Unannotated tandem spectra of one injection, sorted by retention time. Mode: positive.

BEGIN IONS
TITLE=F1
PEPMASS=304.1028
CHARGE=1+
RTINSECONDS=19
55.0187 5
67.0185 3
69.0342 2
72.0815 8
81.0340 2
84.0448 2
85.0291 12
96.0449 8
97.0290 29
100.0398 3
103.0396 3
109.0287 3
112.0396 2
115.0394 6
124.0394 6
125.0235 15
126.0552 8
127.0391 3
138.0554 6
142.0500 100
143.0340 7
143.1179 2
154.0499 60
166.0500 4
180.0658 2
184.0605 60
187.1077 2
208.0605 34
220.0601 3
238.0711 8
250.0711 8
261.9830 2
268.0814 16
286.0924 7
304.1020 7
END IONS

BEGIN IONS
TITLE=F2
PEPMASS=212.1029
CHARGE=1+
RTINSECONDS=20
70.0659 12
84.0815 2
120.0811 2
125.0712 52
138.1027 8
153.0659 9
166.0977 31
184.1081 3
195.0766 100
212.1033 79
END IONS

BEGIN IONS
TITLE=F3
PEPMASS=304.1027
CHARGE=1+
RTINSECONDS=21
55.0187 4
69.0342 3
72.0816 5
84.0449 3
85.0291 13
96.0450 7
97.0290 30
100.0397 4
109.0288 3
115.0392 6
124.0394 6
125.0236 15
126.0551 8
127.0392 3
138.0550 4
142.0500 100
143.0342 6
154.0499 50
166.0496 5
184.0605 62
208.0605 35
220.0606 3
238.0707 10
250.0714 11
268.0817 15
286.0911 6
304.1028 9
END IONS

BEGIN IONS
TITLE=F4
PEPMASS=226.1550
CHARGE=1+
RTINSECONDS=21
70.0659 25
84.0815 17
112.0759 3
125.0712 34
129.1022 3
153.0658 2
154.0737 8
181.1334 5
209.1286 100
226.1551 97
END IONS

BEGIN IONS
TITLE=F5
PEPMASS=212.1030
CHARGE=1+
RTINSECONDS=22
58.0653 3
70.0652 11
72.0808 16
84.0815 6
91.0548 3
107.0496 25
112.1125 8
119.0488 2
120.0810 4
121.0759 2
125.0712 38
129.1390 3
134.0603 2
136.0758 10
138.1027 9
146.1651 6
148.0755 2
153.0660 7
166.0976 40
176.0706 2
184.1081 4
195.0766 78
212.1033 100
END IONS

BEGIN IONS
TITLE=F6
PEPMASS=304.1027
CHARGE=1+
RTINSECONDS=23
55.0188 5
67.0184 3
69.0341 3
72.0815 4
85.0291 14
96.0449 8
97.0289 34
100.0398 3
109.0287 4
115.0393 6
124.0396 5
125.0235 15
126.0550 11
127.0393 4
138.0552 7
142.0500 100
143.0343 5
154.0499 56
166.0500 4
180.0660 2
184.0605 59
208.0604 35
220.0606 3
238.0711 10
250.0709 8
268.0817 18
286.0918 6
304.1021 8
END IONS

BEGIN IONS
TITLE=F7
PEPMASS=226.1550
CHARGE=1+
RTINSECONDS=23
70.0659 25
84.0815 17
112.0761 3
125.0712 36
153.0656 2
154.0737 9
181.1336 6
209.1285 100
226.1550 97
END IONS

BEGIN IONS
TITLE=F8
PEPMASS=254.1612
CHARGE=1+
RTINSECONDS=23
70.0659 10
98.0606 10
122.0966 1
125.0712 11
167.1180 13
194.1290 8
195.1130 60
237.1346 5
254.1613 100
END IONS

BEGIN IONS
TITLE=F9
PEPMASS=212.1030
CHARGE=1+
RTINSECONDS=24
58.0660 5
70.0659 11
71.0135 3
72.0815 31
75.0923 3
84.0449 2
84.0815 12
91.0549 6
95.0497 1
96.0812 2
107.0496 46
112.1125 13
119.0496 3
120.0811 7
121.0761 2
125.0711 15
129.1024 3
129.1387 7
134.0600 2
135.0440 2
135.0679 1
136.0758 19
138.1025 10
146.0602 1
146.1651 13
148.0758 4
153.0653 2
162.0549 2
166.0976 39
176.0707 2
184.1085 4
186.1602 1
194.0816 1
195.0764 35
203.1870 2
212.1033 100
END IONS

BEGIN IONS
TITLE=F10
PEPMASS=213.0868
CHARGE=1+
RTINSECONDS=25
70.0659 15
72.0816 4
84.0816 2
88.0762 4
107.0497 3
125.0712 65
153.0658 12
186.0668 2
195.0765 100
END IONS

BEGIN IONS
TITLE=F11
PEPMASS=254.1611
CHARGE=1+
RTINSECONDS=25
70.0659 11
98.0606 10
122.0963 1
125.0712 11
167.1180 15
194.1289 6
195.1129 58
237.1350 5
254.1612 100
END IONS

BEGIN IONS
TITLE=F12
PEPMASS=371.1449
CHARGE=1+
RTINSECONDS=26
69.0342 4
71.0861 4
74.0243 7
85.0290 14
91.0579 5
94.0657 40
97.0291 5
99.0080 4
101.0604 6
111.0444 6
118.0655 14
120.0446 16
129.0550 12
136.0759 20
146.0601 31
147.0653 15
150.0548 8
160.0760 4
163.0868 4
164.0711 4
170.0603 6
174.0554 9
188.0711 4
192.0655 56
209.0921 100
234.0768 2
251.1028 5
270.0767 9
285.0106 4
318.0961 11
335.1228 11
336.1082 9
353.1343 17
354.1180 4
355.0699 5
371.1457 9
END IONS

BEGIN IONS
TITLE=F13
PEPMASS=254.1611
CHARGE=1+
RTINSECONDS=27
70.0659 10
98.0606 8
122.0964 1
125.0711 10
167.1179 12
194.1287 7
195.1128 56
237.1350 4
254.1611 100
END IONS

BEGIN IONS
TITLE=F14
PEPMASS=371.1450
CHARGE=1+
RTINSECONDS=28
57.0708 4
69.0343 5
70.0660 7
74.0243 7
81.0342 5
85.0291 17
91.0580 6
94.0657 46
97.0289 6
99.0083 5
101.0602 11
104.0497 4
111.0445 7
118.0654 17
120.0444 19
129.0549 12
132.0444 4
136.0758 19
146.0600 31
147.0653 13
150.0555 7
163.0870 6
170.0596 5
174.0547 10
188.0706 4
192.0655 66
209.0922 100
234.0761 4
262.1077 4
270.0759 10
318.0966 12
335.1235 13
336.1081 10
353.1347 19
355.0707 7
371.1465 10
END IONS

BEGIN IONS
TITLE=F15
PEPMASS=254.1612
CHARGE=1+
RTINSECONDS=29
70.0659 11
98.0605 10
122.0967 2
125.0711 11
167.1179 14
194.1289 6
195.1129 61
237.1344 4
254.1612 100
END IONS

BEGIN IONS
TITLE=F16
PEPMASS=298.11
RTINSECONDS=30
69.0341 2
73.0475 14
74.0470 4
74.0509 2
84.0813 2
91.0581 16
92.0567 4
110.0351 3
135.0301 4
136.0619 3
136.0757 3
152.0567 100
153.0408 7
166.0723 20
167.0565 2
225.0429 4
226.0433 9
228.0222 3
266.0223 2
266.9998 5
267.9995 39
282.0512 17
283.0312 3
284.0310 27
286.0107 2
END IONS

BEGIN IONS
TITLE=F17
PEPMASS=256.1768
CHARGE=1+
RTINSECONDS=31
60.0564 3
70.0659 11
71.0498 2
72.0817 6
82.0659 2
84.0814 3
85.0290 2
86.0969 1
98.0606 15
99.0922 2
110.0717 1
112.0874 1
124.1125 5
127.0869 3
136.0757 1
152.1069 6
157.1088 2
169.1334 17
196.1446 1
197.1287 37
221.1034 1
228.1818 7
239.1498 8
256.1770 100
END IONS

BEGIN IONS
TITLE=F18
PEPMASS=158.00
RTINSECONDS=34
70.0659 9
78.9977 15
84.0451 14
97.0081 47
98.0605 2
106.9924 27
112.0761 31
116.0711 3
125.0027 100
130.0654 2
139.0182 5
158.0033 3
END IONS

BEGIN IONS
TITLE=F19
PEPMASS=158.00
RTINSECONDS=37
70.0659 13
78.9977 15
84.0451 4
97.0081 47
106.9924 27
112.0761 17
116.0710 4
125.0027 100
139.0182 5
140.0705 3
158.0030 2
END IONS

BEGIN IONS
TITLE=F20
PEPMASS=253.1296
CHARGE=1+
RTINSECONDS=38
70.0659 100
82.0657 3
84.0815 2
86.0970 2
112.0873 50
194.0813 6
253.1296 26
END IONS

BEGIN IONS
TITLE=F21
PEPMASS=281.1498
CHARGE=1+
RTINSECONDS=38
55.0551 7
65.8910 4
72.0815 100
72.9379 3
73.0475 22
84.0815 3
86.0971 3
91.0581 33
113.9641 3
119.0494 3
136.0758 21
165.0548 4
172.9899 2
182.0811 18
203.9378 4
223.0275 5
225.0430 12
226.9536 4
227.0220 5
229.0021 3
265.0201 3
266.9991 63
268.9801 4
281.1495 15
END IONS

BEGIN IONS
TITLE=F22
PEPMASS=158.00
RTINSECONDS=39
70.0659 14
78.9977 15
97.0081 49
106.9924 28
111.9686 2
112.0761 11
116.0708 3
125.0027 100
139.0182 4
158.0030 2
END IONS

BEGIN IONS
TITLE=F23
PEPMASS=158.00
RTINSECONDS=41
70.0659 5
78.9977 16
97.0081 49
106.9924 28
111.0236 2
111.9686 2
112.0761 6
125.0027 100
139.0183 5
158.0031 2
END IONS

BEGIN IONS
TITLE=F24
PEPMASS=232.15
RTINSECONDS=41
60.0816 11
85.0291 100
173.0809 17
END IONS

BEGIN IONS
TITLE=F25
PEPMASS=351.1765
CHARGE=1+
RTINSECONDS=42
70.0659 4
81.0343 9
84.0450 2
86.0970 25
97.0291 5
108.0449 22
110.0602 2
132.1021 4
136.0395 2
138.0555 2
140.0708 4
143.1180 5
189.1231 13
221.1284 13
267.1338 100
297.1456 9
315.1549 54
333.1663 17
351.1724 10
END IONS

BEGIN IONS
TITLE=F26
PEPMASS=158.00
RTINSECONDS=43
70.0660 3
78.9977 15
97.0082 49
106.9924 29
112.0761 4
125.0027 100
139.0183 5
158.0028 3
END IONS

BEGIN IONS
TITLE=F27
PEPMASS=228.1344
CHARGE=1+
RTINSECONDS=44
69.0707 4
70.0660 4
73.0403 3
84.0449 2
84.0815 5
85.0403 15
86.0970 5
96.0814 4
113.0350 4
113.1077 17
141.1023 34
169.0972 17
211.1078 100
228.1349 4
END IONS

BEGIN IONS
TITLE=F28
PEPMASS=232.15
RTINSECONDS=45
60.0816 11
85.0291 100
120.0806 2
173.0810 17
END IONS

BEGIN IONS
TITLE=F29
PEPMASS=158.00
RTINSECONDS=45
78.9977 15
97.0081 49
106.9924 28
112.0762 2
125.0027 100
139.0182 5
158.0031 2
END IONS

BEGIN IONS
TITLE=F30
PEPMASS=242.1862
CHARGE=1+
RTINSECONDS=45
67.0550 2
69.0707 7
73.0403 2
84.0815 24
85.0403 12
86.0971 18
96.0814 4
112.0759 9
113.0350 4
113.1077 11
129.1027 5
141.1025 15
152.1434 7
197.1651 11
225.1597 100
242.1863 99
END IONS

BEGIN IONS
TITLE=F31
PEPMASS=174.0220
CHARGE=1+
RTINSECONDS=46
111.9856 4
129.9959 8
132.0807 2
156.0114 100
174.0220 65
END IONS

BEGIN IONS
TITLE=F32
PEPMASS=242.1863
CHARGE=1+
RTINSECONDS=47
69.0706 4
84.0815 21
85.0403 11
86.0971 15
96.0814 2
112.0760 8
113.0351 4
113.1077 12
129.1025 5
137.0235 6
141.1023 14
152.1434 6
169.0973 2
197.1649 13
225.1598 88
242.1863 100
END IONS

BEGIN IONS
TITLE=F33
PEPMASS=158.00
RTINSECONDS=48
78.9977 13
97.0082 48
106.9924 28
112.0760 3
125.0028 100
139.0183 5
158.0030 3
END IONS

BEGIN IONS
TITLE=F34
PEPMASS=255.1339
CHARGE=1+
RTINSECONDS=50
82.0658 6
84.0814 18
94.0657 10
96.0813 3
120.0811 6
132.0807 2
133.0887 4
134.0966 2
143.0736 3
146.0969 3
148.1121 69
158.0964 12
160.0995 2
163.1228 3
175.1230 100
176.1070 8
219.1128 8
237.1231 14
END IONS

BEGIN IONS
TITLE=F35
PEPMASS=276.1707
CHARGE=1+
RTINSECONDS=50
70.0658 3
84.0814 23
86.0972 5
91.0548 33
112.0764 5
113.0347 3
120.0810 25
129.1022 7
130.0651 4
132.1020 3
175.0869 11
186.1277 5
203.0812 4
231.1496 8
259.1440 84
276.1707 100
END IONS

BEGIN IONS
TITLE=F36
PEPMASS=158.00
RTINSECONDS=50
78.9977 15
97.0081 48
106.9924 28
111.9689 2
112.0761 9
125.0027 100
139.0182 6
158.0029 3
END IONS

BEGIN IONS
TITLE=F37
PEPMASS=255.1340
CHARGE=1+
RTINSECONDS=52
82.0658 5
84.0814 14
91.0548 2
94.0658 9
96.0813 3
120.0811 5
132.0808 3
133.0889 3
134.0963 3
143.0731 3
146.0967 3
148.1121 69
158.0965 9
163.1228 3
175.1231 100
176.1072 7
219.1130 8
237.1235 13
END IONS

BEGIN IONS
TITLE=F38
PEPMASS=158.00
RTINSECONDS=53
78.9977 16
97.0081 51
106.9924 28
112.0761 9
125.0027 100
130.0652 3
139.0182 5
158.0027 3
END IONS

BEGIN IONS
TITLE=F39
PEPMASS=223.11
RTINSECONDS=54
73.0476 22
91.0581 16
120.0812 19
166.0862 10
169.0350 5
177.1022 5
191.0012 5
192.9805 3
207.0320 19
209.0118 100
END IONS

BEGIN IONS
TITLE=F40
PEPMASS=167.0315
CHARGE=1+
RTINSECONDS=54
79.0551 7
84.9604 46
102.9712 5
107.0859 6
121.0847 25
139.0184 12
149.0235 48
167.0319 100
END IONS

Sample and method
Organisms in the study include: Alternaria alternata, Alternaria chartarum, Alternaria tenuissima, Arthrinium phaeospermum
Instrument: Q Exactive Plus
Preparation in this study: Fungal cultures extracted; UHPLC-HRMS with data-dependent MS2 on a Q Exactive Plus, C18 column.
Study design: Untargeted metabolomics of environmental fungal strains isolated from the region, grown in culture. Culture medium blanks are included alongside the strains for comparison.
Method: UHPLC-HRMS ddMS2 C18 Q Exactive Plus
Data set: environmental fungi dataset 01
Keywords: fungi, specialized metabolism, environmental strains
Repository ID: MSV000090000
